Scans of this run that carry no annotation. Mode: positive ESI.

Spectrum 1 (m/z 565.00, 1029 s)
m/z I
355.0694 999
149.0237 904
277.2159 889
295.2264 688
341.0172 627
413.2668 599
281.0512 591
429.0895 447
351.2526 419
371.1008 415
356.0707 395
393.2987 310
266.9989 300
335.2200 285
495.2672 277
357.0674 275
499.3985 261
221.0836 238
89.0592 209
342.0178 197
95.0857 194
282.0518 187
278.2203 181
445.1206 173
414.2704 173
109.1007 166
430.0890 166

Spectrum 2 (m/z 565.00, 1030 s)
m/z I
355.0703 999
277.2172 782
295.2272 610
341.0182 560
281.0508 521
429.0884 458
356.0705 409
371.1018 406
351.2537 373
499.3995 337
149.0242 330
335.2188 309
266.9995 254
357.0683 237
95.0861 210
221.0848 201
445.1190 199
495.2682 188
430.0901 186
109.1017 180
369.2640 170
133.0864 165
355.2837 164
413.2675 162
342.0189 157
353.2303 154
278.2210 151

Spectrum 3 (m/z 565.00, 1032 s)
m/z I
355.0707 999
277.2173 704
341.0181 577
281.0522 563
295.2279 556
429.0895 459
499.3988 416
371.1026 379
356.0717 357
351.2533 319
267.0004 248
357.0695 232
335.2193 214
430.0905 196
342.0186 196
221.0848 184
149.0234 179
95.0858 174
241.1518 172
495.2691 164
133.0857 159

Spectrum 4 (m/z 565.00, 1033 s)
m/z I
355.0700 999
277.2169 735
499.3977 555
295.2275 534
281.0505 507
341.0178 495
429.0889 415
351.2534 365
356.0708 354
371.1008 346
267.0005 247
357.0690 235
335.2191 206
95.0859 182
500.3995 175
353.2295 172
342.0174 169
445.1205 164
430.0887 164
221.0855 161
109.1011 154

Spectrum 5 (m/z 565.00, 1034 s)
m/z I
355.0721 999
277.2180 733
281.0526 564
341.0195 552
295.2285 533
499.4005 448
429.0911 437
371.1032 386
351.2552 341
356.0721 336
267.0008 264
357.0705 226
430.0937 199
353.2311 191
95.0859 190
221.0848 187
335.2202 183
109.1022 159
500.4017 154
445.1225 153
355.2859 151

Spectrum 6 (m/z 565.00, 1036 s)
m/z I
355.0688 999
277.2160 600
281.0499 551
341.0165 541
295.2260 477
499.3954 422
429.0874 390
371.0991 388
356.0691 379
266.9984 277
351.2511 275
357.0662 232
430.0882 191
445.1165 187
221.0841 185
342.0172 160
95.0850 152
500.3996 138
109.1008 132
343.0143 129
372.1014 128
431.0848 124
355.2814 123
278.2191 121
282.0474 115
353.2305 115

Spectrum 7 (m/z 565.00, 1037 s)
m/z I
355.0691 999
277.2156 639
341.0174 563
281.0509 506
295.2260 461
429.0875 400
371.1000 370
356.0691 339
351.2525 321
266.9990 264
357.0675 229
499.3939 208
342.0181 180
445.1204 178
221.0833 167
430.0876 156
335.2172 149
95.0852 144
282.0514 142
372.1008 141
109.1012 136
369.2619 133
343.0154 131
353.2281 129
121.1010 123
278.2198 121
431.0852 119

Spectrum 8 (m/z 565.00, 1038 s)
m/z I
355.0695 999
277.2167 670
341.0181 596
281.0510 547
295.2266 543
429.0890 435
371.1013 393
356.0705 366
351.2537 317
266.9993 297
357.0672 241
342.0177 212
430.0899 195
95.0857 192
372.1015 167
221.0852 160
353.2296 158
282.0521 154
445.1205 150
335.2181 149
431.0866 148
109.1015 145
355.2844 143
278.2196 141
343.0165 133
81.0703 131

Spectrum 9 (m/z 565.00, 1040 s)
m/z I
355.0688 999
277.2161 657
341.0172 616
281.0508 546
295.2261 499
429.0878 417
371.1011 384
356.0703 361
351.2526 287
266.9986 282
357.0671 224
342.0182 192
430.0884 181
221.0840 177
95.0855 171
282.0523 167
445.1197 159
333.2416 143
353.2292 142
278.2201 139
372.1020 138
343.0163 136

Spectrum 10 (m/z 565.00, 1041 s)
m/z I
355.0694 999
277.2153 710
341.0176 590
295.2262 572
281.0513 542
429.0891 412
371.1013 362
356.0703 354
351.2526 338
266.9992 254
357.0674 227
353.2300 205
342.0182 191
221.0844 178
335.2184 167
430.0893 164
95.0853 153
445.1211 152
278.2178 151
372.1002 139
343.0166 133
282.0514 132
369.2632 131
355.2834 131

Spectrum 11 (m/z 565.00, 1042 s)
m/z I
355.0703 999
277.2162 769
341.0186 638
281.0513 601
295.2271 579
429.0884 497
371.1015 425
356.0710 368
266.9994 333
351.2534 302
357.0692 242
353.2302 232
342.0172 228
430.0907 207
445.1206 195
335.2185 175
221.0844 162
372.1028 158
95.0858 148
282.0521 143
369.2639 143
278.2197 140

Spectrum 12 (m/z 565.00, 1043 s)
m/z I
355.0699 999
277.2166 625
341.0179 591
281.0513 501
295.2262 487
429.0890 404
371.1015 373
356.0704 361
351.2527 288
267.0002 280
353.2290 235
357.0688 223
221.0841 183
430.0906 170
342.0176 168
445.1185 143
335.2183 142
372.1028 142
431.0874 139
278.2190 137
369.2639 134
95.0858 127
282.0508 127
343.0159 118
109.1018 113

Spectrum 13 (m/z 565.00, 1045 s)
m/z I
355.0692 999
277.2154 650
341.0175 598
281.0506 530
295.2266 482
429.0872 411
356.0690 363
371.1003 363
266.9990 310
351.2524 293
353.2296 258
357.0664 220
342.0183 206
430.0876 182
282.0505 173
445.1187 156
221.0843 149
335.2198 145
95.0855 141
343.0147 135
372.1022 128
109.1011 126
278.2193 122
369.2609 119
296.2294 118

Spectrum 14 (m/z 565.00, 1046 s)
m/z I
355.0694 999
277.2153 614
341.0171 590
281.0511 517
295.2260 475
429.0881 424
371.0999 377
356.0696 355
266.9992 324
351.2518 270
353.2288 241
357.0675 241
342.0174 201
221.0840 174
430.0888 169
445.1193 155
282.0511 146
335.2183 143
372.1013 143
278.2197 139
95.0858 133
431.0854 130
343.0153 128
223.0646 126
73.0468 121
557.4377 120

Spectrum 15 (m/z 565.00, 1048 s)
m/z I
355.0698 999
341.0170 539
277.2158 510
281.0508 504
429.0886 430
295.2268 423
371.1004 396
356.0708 376
266.9982 290
357.0679 263
353.2292 236
351.2521 230
342.0186 203
430.0882 173
221.0847 165
445.1196 149
372.1017 147
282.0519 142
343.0166 135
95.0855 135
557.4391 130
431.0866 127
223.0641 117
109.1013 117
133.0862 116
89.0597 109

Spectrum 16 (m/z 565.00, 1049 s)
m/z I
355.0698 999
341.0173 620
281.0515 535
277.2160 461
429.0881 427
371.1003 390
295.2261 379
356.0702 366
266.9995 300
353.2291 253
351.2524 252
357.0677 229
342.0175 209
430.0897 192
557.4373 186
445.1197 169
109.0648 159
221.0841 155
282.0518 154
343.0153 145
431.0863 145
372.1015 137
95.0856 130
89.0596 120
223.0640 106
133.0858 106
373.0998 106
109.1017 103

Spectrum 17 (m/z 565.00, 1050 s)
m/z I
355.0692 999
341.0173 573
281.0514 482
429.0891 422
277.2162 406
371.1016 370
356.0704 366
109.0651 338
295.2268 327
266.9991 286
97.0650 252
357.0677 233
351.2523 226
342.0180 203
557.4391 198
353.2304 176
95.0858 173
430.0895 167
445.1196 160
282.0511 156
372.1019 146
221.0849 145
343.0153 144
109.1011 134
431.0879 132
223.0635 100
133.0858 99
81.0704 99

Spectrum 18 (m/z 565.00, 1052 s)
m/z I
355.0688 999
109.0646 730
341.0166 510
97.0646 466
281.0505 435
429.0877 400
277.2160 397
371.1003 364
356.0695 339
295.2261 337
266.9981 267
357.0670 226
342.0176 192
95.0858 188
351.2524 187
557.4385 175
430.0882 166
445.1194 150
109.1009 148
353.2274 144
372.1007 138
221.0836 135
81.0701 130
282.0515 126
343.0139 126
123.0803 123
335.2173 119
431.0850 113

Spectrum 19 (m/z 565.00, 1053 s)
m/z I
109.0645 999
97.0645 659
355.0681 621
341.0166 370
281.0501 328
277.2148 296
429.0864 268
295.2255 267
371.0998 257
95.0851 229
356.0686 223
266.9981 182
123.0801 169
385.3451 159
81.0699 144
357.0662 142
109.1009 141
351.2520 138
342.0164 122
445.1185 119
353.2294 119
430.0875 117
335.2169 114
121.1007 110
221.0830 107
107.0851 103
557.4353 103
372.1002 92

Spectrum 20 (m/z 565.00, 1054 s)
m/z I
109.0649 999
97.0650 637
355.0698 393
341.0178 206
277.2162 190
281.0508 178
95.0858 175
385.3453 172
295.2262 170
123.0802 162
371.1010 154
429.0884 153
356.0708 134
109.1013 130
81.0702 127
266.9991 111
353.2301 99
351.2518 97
357.0677 93
107.0854 91
121.1014 90
133.1008 82
110.0680 79
335.2188 78
135.1168 73
159.1165 72
93.0697 69
342.0179 69

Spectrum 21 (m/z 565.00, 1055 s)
m/z I
109.0648 999
97.0647 640
355.0687 268
385.3454 215
95.0855 165
341.0171 154
123.0802 153
277.2154 147
281.0508 141
295.2263 132
109.1010 129
81.0700 121
429.0863 113
371.1007 112
356.0691 98
121.1009 86
110.0684 83
107.0855 77
266.9981 75
135.1168 74
351.2518 74
133.1005 74
93.0696 73
386.3489 70
335.2193 69
145.1009 69
105.0696 66
159.1168 66

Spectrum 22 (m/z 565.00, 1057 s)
m/z I
109.0654 999
97.0654 641
355.0711 233
385.3473 196
95.0863 170
123.0813 162
277.2175 134
341.0191 130
295.2278 122
81.0703 114
281.0525 114
109.1012 112
429.0901 95
371.1013 94
356.0723 89
110.0686 87
121.1016 87
107.0861 78
119.0861 72
133.1017 70
351.2545 70
147.1175 68
135.1178 66
267.0007 66
93.0704 65
159.1173 64
353.2324 62
105.0703 61

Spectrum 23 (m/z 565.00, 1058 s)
m/z I
109.0648 999
97.0650 654
355.0687 276
385.3456 195
123.0803 163
95.0853 163
277.2155 162
341.0170 149
295.2263 140
109.1007 136
281.0501 130
81.0699 124
429.0886 105
353.2286 100
371.1004 99
356.0700 94
110.0683 85
107.0854 83
121.1011 82
266.9982 80
351.2524 79
93.0699 73
159.1166 73
133.1011 72
145.1009 70
135.1166 68
357.0673 67
119.0852 65

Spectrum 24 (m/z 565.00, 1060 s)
m/z I
109.0649 999
97.0651 650
355.0694 391
277.2163 209
385.3463 204
341.0177 199
95.0856 181
281.0510 168
295.2268 165
429.0880 150
123.0805 145
109.1008 139
81.0700 134
371.1016 127
356.0699 123
266.9997 102
351.2513 98
107.0855 92
135.1169 90
121.1014 89
353.2286 86
357.0679 84
110.0681 78
119.0854 78
342.0177 77
133.1009 77
335.2182 75
159.1174 71

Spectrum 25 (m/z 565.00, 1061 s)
m/z I
109.0652 999
97.0652 663
355.0702 593
341.0179 341
281.0518 289
277.2166 288
429.0899 251
295.2271 249
371.1011 232
356.0706 211
95.0858 208
385.3472 194
109.1014 177
266.9998 170
123.0808 167
81.0702 150
357.0689 149
351.2532 134
121.1015 114
445.1201 114
342.0180 110
430.0897 109
135.1166 104
221.0850 100
372.1023 99
123.1170 97
107.0857 93
353.2297 91

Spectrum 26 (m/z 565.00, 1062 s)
m/z I
355.0723 999
109.0658 972
97.0656 604
341.0204 539
281.0531 458
277.2182 433
429.0917 399
295.2287 389
371.1036 362
356.0727 346
95.0862 285
267.0010 273
109.1019 232
357.0706 205
351.2555 202
81.0705 197
342.0211 197
123.0814 175
430.0914 168
385.3487 159
445.1227 159
121.1021 151
372.1046 147
343.0182 131
221.0858 131
431.0895 129
135.1177 127
282.0538 126

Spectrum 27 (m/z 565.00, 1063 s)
m/z I
355.0719 999
109.0656 550
341.0196 547
277.2175 459
281.0529 456
295.2281 417
429.0907 410
371.1033 390
356.0725 366
97.0655 361
267.0006 272
357.0699 236
95.0861 231
351.2549 201
342.0199 189
109.1017 185
430.0912 165
221.0858 150
445.1219 146
372.1045 134
431.0896 133
81.0706 131
343.0179 131
282.0540 128
121.1018 120
123.1174 116
123.0813 111
135.1178 110

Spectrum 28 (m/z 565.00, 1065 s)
m/z I
355.0702 999
341.0182 566
281.0515 491
277.2167 470
371.1013 419
429.0892 415
295.2272 411
356.0706 369
109.0649 326
266.9996 295
351.2524 244
357.0681 235
97.0651 228
95.0861 224
342.0185 192
430.0904 180
109.1014 176
445.1201 173
372.1022 152
221.0848 146
282.0524 133
81.0701 125
343.0164 124
431.0873 124
121.1015 120
333.2414 106
373.0988 103
278.2198 103

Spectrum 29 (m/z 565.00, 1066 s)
m/z I
355.0712 999
341.0188 557
281.0519 496
277.2171 485
295.2275 406
429.0897 399
371.1028 384
356.0710 361
266.9998 312
109.0653 262
357.0687 261
351.2538 239
95.0859 203
342.0194 199
430.0917 187
445.1223 170
97.0653 167
221.0856 154
109.1016 149
282.0525 149
372.1032 145
343.0165 125
431.0895 120
81.0707 117
121.1017 112
369.2634 97
373.1001 95
73.0474 95

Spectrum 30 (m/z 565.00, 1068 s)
m/z I
355.0696 999
341.0173 582
277.2158 510
281.0508 460
295.2262 443
429.0880 420
371.1007 396
356.0699 360
266.9991 280
357.0674 248
351.2519 236
342.0175 195
95.0856 190
430.0882 178
109.0649 170
445.1194 164
109.1010 160
221.0842 145
372.1018 139
282.0512 124
343.0154 123
431.0866 118
97.0648 116
121.1015 109
81.0698 109
278.2193 107
223.0639 103
369.2629 103

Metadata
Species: Actinobacteria
MS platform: Xevo G2 Q-Tof
Study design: Marine actinobacteria isolate A07A1 was obtained from marine biota and examined for antibiofilm activity.
Sample: method: Xevo G2 Q-Tof
Data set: A07A1 Actinobacteria as Antibiofilm
Repository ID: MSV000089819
